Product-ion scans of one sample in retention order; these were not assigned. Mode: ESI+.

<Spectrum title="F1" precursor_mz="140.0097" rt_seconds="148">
<moz>125.974 124.962 123.998 122.947 120.992 118.982 117.012 109.009 107.940 105.937 104.962 99.002 97.008 88.993 79.020 78.994</moz>
<rel_int>34 18 15 12 8 10 29 23 13 9 20 100 83 35 14 27</rel_int>
</Spectrum>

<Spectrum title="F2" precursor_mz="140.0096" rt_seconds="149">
<moz>132.004 127.989 125.960 124.961 122.987 118.016 113.983 110.006 108.970 101.001 99.002 97.006 93.983 91.968 90.986 90.117 80.992 78.998 78.949 76.963</moz>
<rel_int>7 7 16 30 17 13 11 18 17 10 93 100 15 16 15 13 44 45 11 22</rel_int>
</Spectrum>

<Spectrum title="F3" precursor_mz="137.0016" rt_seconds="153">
<moz>125.009 124.989 120.948 117.999 116.135 116.006 105.012 104.044 104.013 100.992 99.973 97.005 95.998 95.008 90.942 87.996 86.992 86.890 86.002 78.990 77.987 76.995</moz>
<rel_int>5 3 3 2 2 24 3 2 41 2 3 9 80 100 3 10 86 2 23 10 19 2</rel_int>
</Spectrum>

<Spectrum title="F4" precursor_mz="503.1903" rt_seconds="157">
<moz>323.129 311.128 291.098 280.111 279.102 251.107 248.078 247.075 236.082 231.078 220.085 219.079 203.088 191.088 187.076 175.077 161.059 137.060 133.064 131.049 122.037 105.067</moz>
<rel_int>10 28 8 8 17 32 7 7 8 9 6 15 6 6 10 14 10 100 8 6 7 7</rel_int>
</Spectrum>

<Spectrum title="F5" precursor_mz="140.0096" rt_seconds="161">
<moz>125.960 125.001 124.964 110.009 109.938 108.998 108.970 99.004 97.008 96.985 93.978 90.988 78.996 78.965</moz>
<rel_int>5 5 15 30 5 5 5 46 100 6 8 7 11 6</rel_int>
</Spectrum>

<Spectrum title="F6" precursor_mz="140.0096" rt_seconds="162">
<moz>125.972 125.030 125.001 124.966 122.016 120.021 118.018 117.979 117.015 110.005 109.990 107.007 105.020 99.004 97.040 97.007 88.993 80.991 79.018 78.996</moz>
<rel_int>18 8 20 17 8 8 12 16 12 10 11 12 7 81 14 100 31 8 13 7</rel_int>
</Spectrum>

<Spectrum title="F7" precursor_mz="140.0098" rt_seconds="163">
<moz>131.997 125.974 125.001 124.967 122.987 119.015 117.015 110.006 108.979 99.002 97.008 96.989 96.966 92.983 89.991 88.987 86.018 80.993 79.022 78.999 77.986 76.992</moz>
<rel_int>12 11 38 39 6 11 30 9 13 81 100 15 10 17 17 12 18 48 10 46 16 8</rel_int>
</Spectrum>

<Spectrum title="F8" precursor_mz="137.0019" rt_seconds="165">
<moz>134.013 125.156 125.009 117.999 116.964 116.006 108.008 104.013 102.954 97.003 95.998 95.008 87.986 87.019 86.992 86.003 81.996 79.978 79.019 78.993 77.986 77.000</moz>
<rel_int>3 3 3 3 3 9 8 43 4 6 62 100 5 3 76 32 3 2 2 5 14 5</rel_int>
</Spectrum>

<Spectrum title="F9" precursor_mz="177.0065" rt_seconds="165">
<moz>174.981 147.005 146.008 127.006 126.008 125.011 118.000 117.004 116.005 108.997 105.014 104.013 97.006 96.005 95.126 95.009 91.054 87.994 86.996 86.003 77.989 76.998</moz>
<rel_int>3 10 6 2 6 13 10 9 26 5 13 50 7 27 3 100 3 5 10 30 7 8</rel_int>
</Spectrum>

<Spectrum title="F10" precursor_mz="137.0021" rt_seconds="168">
<moz>125.011 116.006 108.010 105.005 104.015 102.949 100.995 99.993 99.006 96.999 95.999 95.009 90.000 87.995 87.926 86.992 86.002 83.928 78.012 77.988 76.997 73.977</moz>
<rel_int>8 16 8 4 34 3 5 2 3 6 48 100 3 7 3 62 35 3 2 16 5 2</rel_int>
</Spectrum>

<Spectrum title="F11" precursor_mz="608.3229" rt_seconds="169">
<moz>608.331 531.310 530.312 393.265 392.257 369.262 249.176 217.082 201.160 200.154 199.148 199.113 197.140 184.131 175.150 174.094 159.116 157.102 145.099 133.102 131.088 95.085</moz>
<rel_int>47 33 100 62 95 14 17 14 14 16 55 18 27 24 19 15 14 16 25 22 21 23</rel_int>
</Spectrum>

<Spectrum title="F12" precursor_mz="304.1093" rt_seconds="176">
<moz>274.105 265.102 231.002 213.107 212.993 199.144 189.126 183.116 171.116 170.999 161.131 152.988 143.085 134.979 133.101 131.084 125.010 105.070 95.008 93.071 91.053 81.069</moz>
<rel_int>32 13 12 9 31 8 9 8 11 31 9 82 21 100 14 11 20 23 12 22 10 10</rel_int>
</Spectrum>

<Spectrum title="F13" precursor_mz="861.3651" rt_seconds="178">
<moz>682.309 681.304 663.310 529.261 511.249 315.232 275.054 256.214 255.211 213.162 199.148 197.134 185.131 173.133 171.116 159.118 147.117 145.101 133.103 123.044 121.100 119.084</moz>
<rel_int>4 15 2 9 3 7 5 19 100 2 5 3 3 6 3 2 4 3 3 3 4 4</rel_int>
</Spectrum>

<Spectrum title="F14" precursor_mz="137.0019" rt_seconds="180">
<moz>125.012 120.961 116.004 110.979 110.003 109.008 108.015 104.013 102.952 99.006 98.985 97.003 95.999 95.009 91.000 87.999 86.992 86.970 86.002 80.010 78.992 77.989</moz>
<rel_int>8 2 20 3 2 3 5 34 8 3 3 3 65 100 4 9 64 4 21 3 3 20</rel_int>
</Spectrum>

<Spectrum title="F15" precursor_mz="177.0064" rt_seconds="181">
<moz>147.008 146.006 138.003 137.007 126.009 125.010 118.000 117.002 116.006 108.994 108.005 106.999 105.012 104.014 97.004 96.005 95.067 95.009 87.997 87.000 86.004 76.998</moz>
<rel_int>8 11 3 3 13 9 9 17 29 7 7 5 13 47 9 38 4 100 4 15 32 4</rel_int>
</Spectrum>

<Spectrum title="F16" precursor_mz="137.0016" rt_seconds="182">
<moz>125.010 118.993 118.004 116.004 108.007 104.014 97.996 97.005 95.999 95.087 95.010 94.982 92.985 92.021 91.983 88.000 86.992 86.002 85.960 78.996 77.987 76.998</moz>
<rel_int>13 4 5 21 3 46 4 13 94 5 100 4 6 4 5 13 84 40 3 8 53 7</rel_int>
</Spectrum>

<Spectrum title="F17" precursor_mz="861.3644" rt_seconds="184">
<moz>682.306 681.310 531.322 530.315 529.261 511.253 411.276 409.253 409.218 392.256 315.233 256.215 255.212 249.121 199.148 197.137 185.138 173.130 171.117 145.101 133.101 121.101</moz>
<rel_int>9 16 4 14 13 5 8 13 5 5 9 15 100 7 9 6 7 6 9 7 5 7</rel_int>
</Spectrum>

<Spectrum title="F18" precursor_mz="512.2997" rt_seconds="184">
<moz>452.273 417.270 333.206 316.195 315.192 298.191 297.185 287.200 277.179 269.190 251.179 197.135 195.118 159.116 157.102 152.069 149.098 147.115 145.104 131.085 107.084 79.022</moz>
<rel_int>34 22 47 18 55 20 32 54 52 100 50 17 16 23 23 17 21 20 17 19 16 16</rel_int>
</Spectrum>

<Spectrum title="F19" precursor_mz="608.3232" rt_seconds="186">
<moz>532.326 531.313 530.313 410.270 392.259 374.252 311.157 291.220 277.179 225.125 201.162 200.153 199.151 197.133 173.135 162.091 159.118 157.102 147.118 145.100 133.102 119.087</moz>
<rel_int>12 35 100 8 47 17 8 8 22 8 29 8 28 17 11 9 11 19 9 22 9 9</rel_int>
</Spectrum>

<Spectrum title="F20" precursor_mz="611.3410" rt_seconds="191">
<moz>474.296 473.294 459.269 442.267 441.263 409.235 367.227 349.218 309.221 255.212 201.166 200.150 199.148 197.132 185.133 183.119 169.096 159.117 157.103 147.119 133.103 121.100</moz>
<rel_int>15 60 18 17 100 28 34 13 18 29 14 10 44 34 12 15 13 11 22 14 14 14</rel_int>
</Spectrum>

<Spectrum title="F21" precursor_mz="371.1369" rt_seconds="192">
<moz>275.149 272.110 232.946 213.012 201.083 197.101 195.001 194.111 183.119 179.084 176.991 175.147 172.950 157.104 152.989 147.114 134.996 133.094 133.066 116.983 98.976 79.022</moz>
<rel_int>20 22 17 72 15 15 100 16 20 24 52 24 33 17 17 15 40 22 21 20 64 17</rel_int>
</Spectrum>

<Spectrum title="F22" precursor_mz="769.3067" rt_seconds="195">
<moz>631.276 501.203 483.204 465.190 441.190 429.154 425.159 423.187 409.168 383.148 313.108 307.114 295.096 267.102 251.143 241.084 239.107 225.093 223.105 213.090 197.097 159.080</moz>
<rel_int>46 24 100 34 39 23 34 24 23 73 74 49 30 24 36 31 24 29 32 26 31 73</rel_int>
</Spectrum>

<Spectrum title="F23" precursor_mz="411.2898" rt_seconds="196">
<moz>411.295 393.286 316.182 295.210 279.238 249.176 229.167 211.143 201.166 171.117 169.101 167.111 163.113 160.122 159.116 145.102 143.087 133.102 129.069 119.084 107.086 105.069</moz>
<rel_int>100 31 8 23 12 12 11 10 23 9 14 8 10 10 12 18 9 11 14 9 9 25</rel_int>
</Spectrum>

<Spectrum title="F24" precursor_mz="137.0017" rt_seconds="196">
<moz>125.010 116.006 107.990 107.001 106.988 104.014 103.925 102.952 98.979 96.997 96.000 95.009 91.078 87.998 86.993 86.003 78.053 77.986 77.909 76.998 74.017 72.990</moz>
<rel_int>4 22 4 7 6 32 5 4 4 4 67 100 5 26 78 47 4 25 5 16 7 5</rel_int>
</Spectrum>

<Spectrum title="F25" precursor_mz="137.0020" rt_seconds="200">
<moz>134.914 125.009 118.946 116.006 108.974 104.014 100.001 99.120 97.001 95.998 95.009 91.015 87.998 87.929 86.993 86.038 86.001 85.979 84.082 79.984 77.984</moz>
<rel_int>3 18 7 26 5 58 5 5 15 62 85 5 17 11 100 2 36 6 4 8 16</rel_int>
</Spectrum>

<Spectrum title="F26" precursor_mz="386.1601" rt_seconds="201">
<moz>368.258 237.005 233.120 217.074 211.147 195.000 188.964 176.991 173.064 170.955 167.083 158.999 154.988 152.980 147.081 128.989 125.093 119.087 117.072 116.984 109.099 98.974</moz>
<rel_int>26 32 48 31 38 100 55 49 33 85 28 48 33 27 31 31 33 27 39 55 30 68</rel_int>
</Spectrum>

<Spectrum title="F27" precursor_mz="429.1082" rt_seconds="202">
<moz>429.109 415.084 414.082 413.069 411.294 400.051 399.060 398.079 397.081 397.030 396.078 393.240 383.062 382.058 354.067 291.111 215.057 174.053 167.117 145.985 119.086 98.003</moz>
<rel_int>100 5 20 5 13 3 3 6 51 3 3 4 7 16 5 3 5 2 3 3 3 3</rel_int>
</Spectrum>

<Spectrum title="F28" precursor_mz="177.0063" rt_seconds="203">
<moz>147.005 146.007 126.008 125.011 119.050 117.999 117.004 116.005 108.996 108.000 107.001 105.011 104.014 97.003 96.005 95.009 87.994 86.997 86.003 79.991 77.989 76.998</moz>
<rel_int>11 8 10 10 3 10 12 17 5 4 8 10 44 3 23 100 6 16 27 3 5 5</rel_int>
</Spectrum>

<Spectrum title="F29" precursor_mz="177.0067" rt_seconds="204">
<moz>147.005 146.006 126.010 125.008 118.001 117.003 116.005 108.995 107.002 106.010 105.011 104.015 97.004 96.004 95.074 95.009 91.057 87.997 86.994 86.003 78.991 76.998</moz>
<rel_int>9 7 6 6 7 17 22 5 4 2 9 59 7 25 2 100 3 11 14 37 3 5</rel_int>
</Spectrum>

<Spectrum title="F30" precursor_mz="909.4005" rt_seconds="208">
<moz>456.211 455.207 437.197 427.213 411.217 410.208 409.201 393.208 391.190 349.145 331.133 321.148 315.138 303.137 273.127 263.107 197.096 187.074 175.076 161.060 95.048 95.013</moz>
<rel_int>30 100 21 37 18 10 47 9 13 13 17 11 14 12 9 9 10 9 12 48 15 10</rel_int>
</Spectrum>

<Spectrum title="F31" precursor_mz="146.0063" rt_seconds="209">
<moz>137.929 136.919 135.927 134.920 125.014 116.906 109.957 104.013 95.998 95.008 94.985 92.947 90.995 90.946 90.911 88.968 88.913 86.994 86.000 74.953 72.990 70.955</moz>
<rel_int>9 21 11 100 13 38 15 87 29 61 20 10 18 16 32 32 11 39 31 12 16 10</rel_int>
</Spectrum>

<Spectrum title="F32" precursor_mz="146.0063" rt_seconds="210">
<moz>137.933 136.913 134.921 124.925 118.974 116.910 116.006 108.959 104.014 100.941 98.957 95.998 95.009 90.947 88.957 88.912 86.992 77.987 76.993 72.991 72.935 70.957</moz>
<rel_int>6 6 13 6 5 9 17 14 12 10 6 19 100 23 10 9 46 22 6 6 21 19</rel_int>
</Spectrum>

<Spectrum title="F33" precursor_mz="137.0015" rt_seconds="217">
<moz>125.010 116.005 107.991 104.015 102.953 100.992 98.058 97.077 96.998 95.998 95.123 95.008 87.993 86.992 86.899 86.868 86.003 79.018 78.984 77.987 76.999 72.945</moz>
<rel_int>4 15 5 45 6 2 3 3 8 66 4 100 3 84 3 3 24 3 3 18 12 3</rel_int>
</Spectrum>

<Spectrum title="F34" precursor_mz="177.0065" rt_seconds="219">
<moz>147.005 146.008 126.008 125.011 117.999 117.003 116.006 108.993 108.011 107.992 107.001 105.011 104.014 97.004 96.007 95.009 87.997 86.994 86.003 77.989 76.996</moz>
<rel_int>13 5 5 8 3 7 17 4 4 2 3 14 37 10 28 100 6 19 29 5 7</rel_int>
</Spectrum>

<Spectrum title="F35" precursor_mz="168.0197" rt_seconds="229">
<moz>155.017 140.932 138.993 138.018 137.014 131.006 122.976 116.911 110.002 109.004 108.077 108.015 101.998 101.002 100.002 96.981 95.011 88.007 86.986 86.019 85.965 79.005</moz>
<rel_int>12 9 21 41 11 15 6 8 39 63 7 51 95 42 100 8 8 11 7 9 11 21</rel_int>
</Spectrum>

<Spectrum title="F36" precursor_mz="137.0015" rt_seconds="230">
<moz>125.010 116.006 109.003 108.012 105.006 104.013 99.002 97.000 95.997 95.008 91.984 87.995 87.931 87.087 86.993 86.003 78.974 78.014 77.987 77.000 74.975 74.011</moz>
<rel_int>7 21 5 8 8 50 11 8 36 100 5 6 6 4 61 42 5 4 32 17 4 4</rel_int>
</Spectrum>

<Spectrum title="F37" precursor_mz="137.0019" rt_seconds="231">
<moz>123.941 116.004 109.984 107.991 107.001 104.013 102.952 101.998 97.002 95.998 95.977 95.008 87.983 87.944 87.928 87.893 87.064 87.029 86.993 86.003 77.988 70.104</moz>
<rel_int>5 14 4 7 9 64 4 3 25 55 9 100 4 6 13 5 4 4 94 70 25 3</rel_int>
</Spectrum>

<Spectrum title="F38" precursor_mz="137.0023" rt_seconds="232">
<moz>120.961 116.009 109.989 107.988 104.014 97.004 96.065 95.998 95.009 93.034 92.976 88.093 87.994 87.927 86.993 86.096 86.005 78.996 78.978 77.986 76.996 71.008</moz>
<rel_int>5 6 3 6 39 8 2 52 100 4 4 3 3 4 83 4 23 4 2 22 9 4</rel_int>
</Spectrum>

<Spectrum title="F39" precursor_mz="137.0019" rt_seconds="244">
<moz>125.000 120.961 119.051 116.007 104.041 104.013 99.003 95.999 95.008 94.971 87.916 86.992 86.003 80.018 77.986</moz>
<rel_int>7 7 9 35 3 69 10 26 93 3 7 100 55 10 25</rel_int>
</Spectrum>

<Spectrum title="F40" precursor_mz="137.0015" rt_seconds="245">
<moz>134.941 125.006 116.006 107.999 104.013 97.005 95.999 95.008 86.992 86.005 77.989</moz>
<rel_int>9 14 15 14 36 36 100 46 56 15 31</rel_int>
</Spectrum>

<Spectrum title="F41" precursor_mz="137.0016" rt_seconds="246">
<moz>125.010 116.005 109.995 108.011 104.011 97.003 95.992 95.010 87.992 86.992 86.003 78.985 77.987</moz>
<rel_int>9 21 9 11 24 11 48 72 9 100 18 10 46</rel_int>
</Spectrum>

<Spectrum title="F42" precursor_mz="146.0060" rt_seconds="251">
<moz>136.918 133.913 114.916 108.953 107.949 104.013 98.960 98.050 95.998 95.007 89.915 86.992 74.011 73.980 72.932 70.960</moz>
<rel_int>51 23 17 19 11 32 15 16 55 100 20 29 36 23 16 39</rel_int>
</Spectrum>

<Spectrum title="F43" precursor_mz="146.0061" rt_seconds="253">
<moz>136.918 136.837 134.919 125.991 124.983 118.928 117.998 116.907 116.005 104.016 95.996 95.009 94.992 91.942 90.949 88.914 86.992 79.015 78.013 77.986</moz>
<rel_int>8 14 33 26 21 42 10 29 100 28 27 100 33 22 19 19 58 17 40 24</rel_int>
</Spectrum>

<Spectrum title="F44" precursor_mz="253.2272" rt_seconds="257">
<moz>253.229 192.921 178.898 175.900 174.907 173.045 170.920 169.100 161.066 159.890 158.941 155.117 151.941 139.928 137.939 137.919 132.911 115.050 113.072 113.058 78.012 71.061</moz>
<rel_int>100 7 3 11 9 4 6 8 5 7 4 4 5 3 6 4 3 4 6 4 6 16</rel_int>
</Spectrum>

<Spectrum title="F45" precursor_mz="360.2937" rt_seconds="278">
<moz>317.888 300.881 299.875 296.891 283.283 282.865 282.283 265.249 253.877 240.271 226.222 212.203 199.905 172.957 163.075 121.106 105.034 93.072 83.083 81.071 81.020 79.020</moz>
<rel_int>5 5 5 5 9 7 61 5 5 4 6 4 6 6 13 14 7 6 6 5 7 100</rel_int>
</Spectrum>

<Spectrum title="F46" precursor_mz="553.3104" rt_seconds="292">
<moz>476.305 475.301 475.189 420.242 419.238 419.146 371.094 364.176 363.173 325.118 308.109 307.110 299.057 252.050 251.046 225.044 223.064 163.049 154.076 153.072 93.073 79.021</moz>
<rel_int>10 47 3 16 58 2 2 23 100 2 2 62 2 12 89 3 2 2 3 3 2 3</rel_int>
</Spectrum>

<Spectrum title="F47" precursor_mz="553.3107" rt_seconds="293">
<moz>476.304 475.298 475.202 420.238 419.234 419.179 373.082 371.268 364.175 363.172 355.066 308.112 307.106 299.059 253.054 251.045 225.042 197.906 180.927 179.917 175.017 133.081</moz>
<rel_int>6 46 4 13 70 5 4 5 10 100 7 23 69 6 4 91 7 4 5 4 4 5</rel_int>
</Spectrum>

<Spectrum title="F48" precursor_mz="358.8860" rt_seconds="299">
<moz>316.889 299.885 298.886 293.881 288.893 280.871 271.886 270.910 270.877 222.864 208.852 185.948 170.964 166.934 163.079 156.947 153.961 152.950 138.937 120.924 104.074 96.045</moz>
<rel_int>29 38 100 17 83 35 32 29 37 37 25 25 26 20 42 59 95 49 23 23 18 18</rel_int>
</Spectrum>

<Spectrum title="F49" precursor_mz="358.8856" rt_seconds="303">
<moz>316.899 306.189 298.881 288.894 280.872 272.897 270.890 254.891 236.882 225.860 211.892 208.865 170.960 166.947 156.947 154.967 153.960 152.949 140.951 137.926 105.030 101.902</moz>
<rel_int>20 12 100 21 26 12 88 14 9 18 13 9 23 11 13 14 44 39 13 16 11 11</rel_int>
</Spectrum>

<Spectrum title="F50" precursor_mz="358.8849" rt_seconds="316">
<moz>342.903 316.896 298.880 288.900 280.868 270.887 254.896 252.871 245.126 236.883 185.951 170.962 163.081 156.936 154.954 153.959 153.894 152.951 140.951 140.904 137.927 122.941</moz>
<rel_int>15 19 68 27 19 100 20 28 18 19 13 58 16 19 21 61 12 72 15 13 44 12</rel_int>
</Spectrum>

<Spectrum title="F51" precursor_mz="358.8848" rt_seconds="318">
<moz>316.891 298.879 289.874 288.889 280.875 270.889 254.891 252.878 240.896 228.898 212.900 209.873 198.901 195.946 170.961 156.946 155.952 155.061 153.959 152.951 137.926 122.941</moz>
<rel_int>48 78 15 19 55 92 32 32 12 37 12 16 13 14 45 36 33 12 100 48 23 32</rel_int>
</Spectrum>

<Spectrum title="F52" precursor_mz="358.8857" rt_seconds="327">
<moz>316.890 298.883 290.914 290.889 288.896 280.870 270.887 254.892 193.881 185.948 172.961 170.960 167.939 163.954 162.953 156.944 155.954 154.947 153.959 152.951 138.937 105.033</moz>
<rel_int>10 100 9 13 36 49 45 11 18 11 10 29 10 13 10 17 37 14 66 40 11 13</rel_int>
</Spectrum>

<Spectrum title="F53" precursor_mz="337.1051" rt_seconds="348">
<moz>337.104 308.906 294.297 282.985 258.896 249.001 245.937 227.020 213.050 200.867 180.961 172.077 170.966 161.039 155.986 149.126 136.958 124.934 123.114 122.942 100.078 79.016</moz>
<rel_int>100 13 9 11 24 8 8 10 10 16 8 9 8 12 25 14 10 10 12 8 17 10</rel_int>
</Spectrum>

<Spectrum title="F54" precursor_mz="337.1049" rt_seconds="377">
<moz>337.106 319.222 296.316 230.970 225.043 212.953 198.954 164.993 154.967 153.987 152.951 149.128 145.017 132.991 128.954 122.939 104.936 90.976 79.020</moz>
<rel_int>100 6 4 6 5 5 7 8 5 4 13 10 4 5 6 5 7 6 7</rel_int>
</Spectrum>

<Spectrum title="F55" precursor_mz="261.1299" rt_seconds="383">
<moz>261.131 238.878 237.974 194.012 189.006 182.988 182.921 180.994 170.996 164.942 164.079 160.929 154.947 147.079 132.053 131.062 121.066 119.061 105.956 105.068 79.021 78.043</moz>
<rel_int>100 5 4 14 3 3 5 7 21 6 8 3 12 4 6 6 5 7 4 5 5 3</rel_int>
</Spectrum>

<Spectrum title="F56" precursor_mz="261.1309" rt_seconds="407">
<moz>261.133 228.896 207.126 194.013 189.090 188.999 188.955 180.988 178.984 177.090 175.999 172.958 170.995 170.968 165.075 152.985 142.942 132.050 124.929 120.917 92.950 79.017</moz>
<rel_int>100 5 4 17 7 4 5 5 5 4 5 5 11 4 4 10 4 3 6 4 3 6</rel_int>
</Spectrum>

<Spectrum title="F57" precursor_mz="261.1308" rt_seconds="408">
<moz>261.130 237.996 212.014 210.887 194.013 175.992 172.957 170.998 170.962 162.984 161.097 156.961 154.950 151.100 144.975 132.938 120.090 117.985 116.977 107.032 95.949 81.015</moz>
<rel_int>100 5 5 4 17 5 9 39 4 9 8 33 16 4 4 4 7 6 8 4 6 7</rel_int>
</Spectrum>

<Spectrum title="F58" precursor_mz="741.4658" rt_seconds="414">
<moz>685.437 665.461 664.459 663.456 609.390 608.400 607.394 552.335 551.331 551.268 497.283 496.272 495.267 440.206 439.205 384.150 383.138 328.077 327.078 307.111 251.048 147.118</moz>
<rel_int>8 8 36 89 3 19 72 11 57 3 4 30 100 8 61 12 32 4 19 6 5 4</rel_int>
</Spectrum>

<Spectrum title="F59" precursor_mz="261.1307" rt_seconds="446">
<moz>261.131 243.062 195.023 194.001 189.092 176.009 171.996 170.993 160.066 157.994 152.951 149.062 146.077 145.068 144.922 143.083 123.041 122.925 118.069 117.972 102.943 79.019</moz>
<rel_int>100 3 8 8 4 4 3 10 3 4 3 4 3 3 6 5 3 5 6 5 7 5</rel_int>
</Spectrum>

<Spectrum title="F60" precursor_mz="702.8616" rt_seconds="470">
<moz>697.328 694.087 678.326 675.804 662.917 638.714 632.357 430.918 425.826 417.249 362.927 263.034 236.921 228.164 227.950 226.951 172.091 158.961 144.073 90.976 90.948 89.064</moz>
<rel_int>12 9 30 20 9 14 15 20 12 8 11 15 11 9 17 100 9 26 9 52 11 9</rel_int>
</Spectrum>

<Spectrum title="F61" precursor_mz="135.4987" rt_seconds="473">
<moz>125.960 125.013 118.925 116.923 108.959 107.002 104.014 99.936 96.105 95.998 95.910 95.009 90.948 86.993 86.003 79.022 77.986 76.997 74.014 72.936 71.928 70.987</moz>
<rel_int>5 5 6 4 26 5 22 6 6 67 5 100 51 39 28 7 7 4 6 26 7 6</rel_int>
</Spectrum>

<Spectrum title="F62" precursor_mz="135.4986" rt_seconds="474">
<moz>124.995 123.990 116.909 108.957 106.985 105.914 105.007 104.009 100.941 95.997 95.981 95.007 94.984 90.946 87.995 87.905 86.993 86.969 85.998 77.988 76.994 72.936</moz>
<rel_int>11 9 20 20 10 12 8 17 16 67 8 72 13 61 22 13 100 9 20 46 8 50</rel_int>
</Spectrum>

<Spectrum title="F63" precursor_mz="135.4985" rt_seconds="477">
<moz>133.935 132.938 123.945 121.909 118.992 116.007 115.977 105.017 104.014 100.942 99.004 97.005 96.000 95.010 94.986 91.958 90.948 88.953 86.993 86.004 77.987 72.935</moz>
<rel_int>6 7 11 9 6 14 7 7 23 31 6 19 45 90 6 8 50 7 100 57 17 36</rel_int>
</Spectrum>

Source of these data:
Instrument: Maxis II HD Bruker q-TOF
Run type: standard
Title: NIH NPAC ACONN Natural Products 2179 Standards analyzed by untargeted LC-MS/MS in positive ion mode part 2
Keywords: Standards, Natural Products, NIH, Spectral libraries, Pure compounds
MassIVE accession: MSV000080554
